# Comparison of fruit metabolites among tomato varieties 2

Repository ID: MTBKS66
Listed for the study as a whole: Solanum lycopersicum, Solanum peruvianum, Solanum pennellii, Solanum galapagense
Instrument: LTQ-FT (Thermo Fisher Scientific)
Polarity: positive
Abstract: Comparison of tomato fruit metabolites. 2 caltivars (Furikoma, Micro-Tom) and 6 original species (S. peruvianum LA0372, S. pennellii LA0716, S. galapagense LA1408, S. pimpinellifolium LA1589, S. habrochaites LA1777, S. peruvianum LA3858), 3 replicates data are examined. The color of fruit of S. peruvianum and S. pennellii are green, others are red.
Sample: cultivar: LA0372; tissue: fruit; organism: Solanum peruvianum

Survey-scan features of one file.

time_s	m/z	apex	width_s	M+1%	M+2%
960	355.102	5.6e4	8	-	-
960	393.138	5.6e4	8	-	-
960	362.145	5.0e4	12	-	-
960	384.129	2.3e4	12	-	-
960	810.380	1.2e4	20	-	-
962	810.396	1.6e4	12	106	-
962	812.421	7.5e3	22	-	-
962	540.604	5.1e3	16	-	-
964	143.118	1.1e4	34	-	-
964	363.092	1.1e4	8	-	-
964	239.212	8.9e3	104	-	-
964	1124.678	8.2e3	75	-	-
966	428.176	4.9e4	10	-	-
966	411.150	3.3e4	10	-	-
966	469.353	2.3e4	113	-	-
968	340.160	3.7e4	10	-	-
968	266.233	3.2e4	75	-	-
968	323.134	1.3e4	20	-	-
970	517.155	5.8e4	10	-	-
970	249.206	3.1e4	10	-	-
970	376.042	1.9e4	45	-	-
972	377.041	5.1e4	61	-	-
972	610.212	1.1e4	67	-	-
974	609.270	5.0e4	47	-	-
974	236.164	7.8e3	38	-	-
974	1101.654	6.6e3	36	-	-
976	236.184	4.1e4	28	-	-
976	294.264	2.8e4	20	-	-
976	540.946	2.8e4	133	-	-
976	195.088	2.1e4	41	-	-
976	818.913	1.2e4	74	-	-
980	375.128	5.6e4	9	-	-
980	266.233	2.6e4	19	-	-
980	343.102	1.4e4	25	-	-
980	610.295	7.5e3	37	-	-
982	308.001	1.1e4	25	-	-
984	378.039	2.3e4	128	-	-
984	610.273	1.9e4	16	-	-
986	236.184	4.4e4	21	-	-
986	142.097	4.2e4	37	-	-
986	612.208	8.2e3	47	-	-
986	378.044	6.7e3	39	-	-
988	198.185	1.4e4	24	-	-
990	462.234	6.1e4	7	-	-
990	725.277	6.0e4	9	-	-
990	197.080	3.9e4	6	-	-
990	306.170	3.6e4	9	-	-
992	469.354	2.3e4	7	26	-
992	143.118	1.0e4	26	-	-
993	521.186	6.9e4	9	-	-
993	538.204	4.2e4	9	-	-
993	1129.459	3.4e4	9	-	-
995	238.107	2.4e4	7	-	-
996	291.180	2.0e4	10	-	-
1000	450.196	4.8e4	8	-	-
1000	455.347	4.8e4	12	-	-
1000	433.170	4.7e4	8	-	-
1000	190.123	2.9e4	12	-	-
1000	208.146	2.2e4	8	-	-
1005	325.092	6.2e4	26	25	-
1007	522.218	4.6e4	7	-	-
1007	236.184	3.9e4	11	-	-
1007	428.175	2.9e4	5	36	-
1007	360.129	1.9e4	9	-	-
1009	377.041	4.8e4	38	-	-
1009	204.085	1.3e4	12	-	-
1009	309.998	9.5e3	11	-	-
1010	393.139	2.4e4	9	-	-
1010	235.179	2.4e4	12	-	-
1010	198.185	1.3e4	11	-	-
1010	207.159	1.2e4	59	-	-
1012	235.182	1.9e4	12	-	-
1014	325.149	5.6e4	7	-	-
1014	266.233	3.0e4	50	-	-
1014	433.170	2.5e4	13	-	-
1014	342.176	1.9e4	7	-	-
1014	224.186	1.2e4	17	-	-
1016	609.270	5.3e4	119	-	-
1016	1103.702	9.7e3	30	-	-
1018	236.184	4.3e4	15	-	-
1018	536.197	4.2e4	9	-	-
1018	548.197	2.5e4	8	-	-
1018	519.171	2.2e4	10	-	-
1018	389.108	2.0e4	8	-	-
1020	151.075	4.8e4	8	-	-
1020	348.165	4.1e4	8	-	-
1020	362.144	3.8e4	6	-	-
1020	294.264	2.4e4	69	-	-
1020	325.113	6.6e3	19	-	-
1022	1123.678	1.2e4	21	-	-
1022	359.134	1.1e4	14	-	-
1022	541.281	8.2e3	20	-	-
1024	521.186	2.2e4	8	-	-
1024	659.218	1.4e4	8	-	-
1024	380.016	5.8e3	12	-	-
1025	810.882	1.0e4	22	-	-
1027	272.095	5.2e4	8	-	-
1027	469.354	2.2e4	46	-	-
1027	308.000	1.3e4	27	-	-
1027	143.118	1.1e4	41	-	-
1029	566.281	2.0e4	14	-	-
1029	239.212	8.6e3	34	-	-
1031	1124.681	1.1e4	12	-	-
1033	312.166	4.1e4	8	-	-
1033	405.139	4.0e4	10	-	-
1033	317.123	3.7e4	10	-	-
1035	551.270	6.1e4	8	-	-
1035	235.174	4.6e3	20	-	-
1037	142.098	4.4e4	38	-	-
1037	387.201	2.4e4	12	-	-
1039	610.273	1.9e4	104	-	-
1041	302.106	5.1e4	6	-	-
1043	476.176	4.7e4	6	-	-
1045	142.098	3.9e4	16	-	-
1045	818.914	1.2e4	18	-	-
1047	935.244	3.2e4	6	-	-
1049	236.184	4.3e4	48	-	-
1049	489.160	1.3e4	12	-	-
1049	541.281	1.1e4	10	-	-
1052	198.185	1.2e4	51	-	-
1054	295.139	3.3e4	6	-	-
1054	524.235	2.8e4	8	-	-
1054	195.088	1.6e4	28	-	-
1054	810.899	1.4e4	26	-	-
1054	236.114	8.0e3	30	-	-
1056	377.944	4.7e3	26	-	-
1058	142.098	4.0e4	14	-	-
1058	266.233	3.0e4	35	-	-
1058	818.412	1.2e4	27	-	-
1058	609.299	6.1e3	15	-	-
1059	506.187	4.1e4	8	-	-
1059	167.070	3.0e4	8	-	-
1059	1118.724	2.5e4	58	-	-
1059	391.284	1.2e4	62	-	-
1059	143.118	8.3e3	21	-	-
1061	857.417	4.5e4	8	43	-
1061	236.186	6.0e3	16	-	-
1063	492.186	5.5e4	8	-	-
1063	469.354	2.1e4	23	-	-
1065	198.185	1.2e4	18	-	-
1067	382.029	1.1e4	23	-	-
1069	377.041	5.0e4	15	-	-
1069	987.463	3.0e4	11	82	-
1069	483.243	1.9e4	9	-	-
1069	195.087	1.4e4	16	-	-
1071	407.155	4.6e4	9	-	-
1071	963.378	4.5e4	11	38	-
1071	709.198	2.1e4	7	-	-
1072	501.187	5.2e4	9	-	-
1072	356.110	1.3e4	18	-	-
1076	388.254	6.3e4	9	-	-
1076	391.285	9.0e3	25	-	-
1077	629.257	5.2e4	7	-	-
1077	459.150	1.1e4	9	-	-
1079	423.150	6.6e4	6	-	-
1079	142.098	4.4e4	11	-	-
1079	409.113	4.2e4	6	-	-
1079	405.139	3.1e4	9	-	-
1079	340.139	1.9e4	16	-	-
1081	249.206	2.9e4	13	-	-
1081	478.171	1.9e4	7	-	-
1081	549.246	1.6e4	7	-	-
1081	965.395	1.3e4	7	-	-
1083	379.039	4.6e4	14	-	-
1083	309.998	1.2e4	32	-	-
1085	810.396	1.8e4	78	-	-
1085	143.118	1.3e4	31	-	-
1085	610.212	1.1e4	95	-	-
1087	415.124	3.0e4	11	-	-
1087	554.236	2.1e4	7	-	-
1087	308.001	1.2e4	48	-	-
1087	1101.658	7.9e3	15	-	-
1092	430.190	3.7e4	19	-	-
1092	1118.726	2.0e4	65	91	-
1092	495.244	1.9e4	15	-	-
1092	198.185	1.3e4	24	-	-
1092	224.186	1.1e4	22	-	-
1092	252.217	9.8e3	22	-	-
1092	430.184	7.0e3	13	-	-
1094	142.098	4.6e4	22	-	-
1094	324.208	8.8e3	9	-	-
1096	464.207	3.6e4	9	-	-
1096	325.113	1.9e4	9	-	-
1096	609.241	1.7e4	11	-	-
1098	492.187	4.1e4	8	-	-
1098	469.354	2.0e4	40	-	-
1098	1034.012	1.5e4	12	-	-
1098	239.212	7.9e3	13	-	-
1098	199.029	6.8e3	20	-	-
1101	404.156	5.7e4	8	-	-
1101	377.042	5.0e4	31	-	-
1101	381.036	1.6e4	98	-	-
1101	810.881	9.1e3	28	-	-
1103	365.181	5.3e4	8	-	-
1103	967.278	4.2e4	6	-	-
1103	266.233	3.2e4	39	-	-
1105	652.409	6.8e4	12	-	-
1107	142.098	5.7e4	28	-	-
1107	249.206	3.3e4	47	-	-
1107	619.209	2.2e4	8	-	-
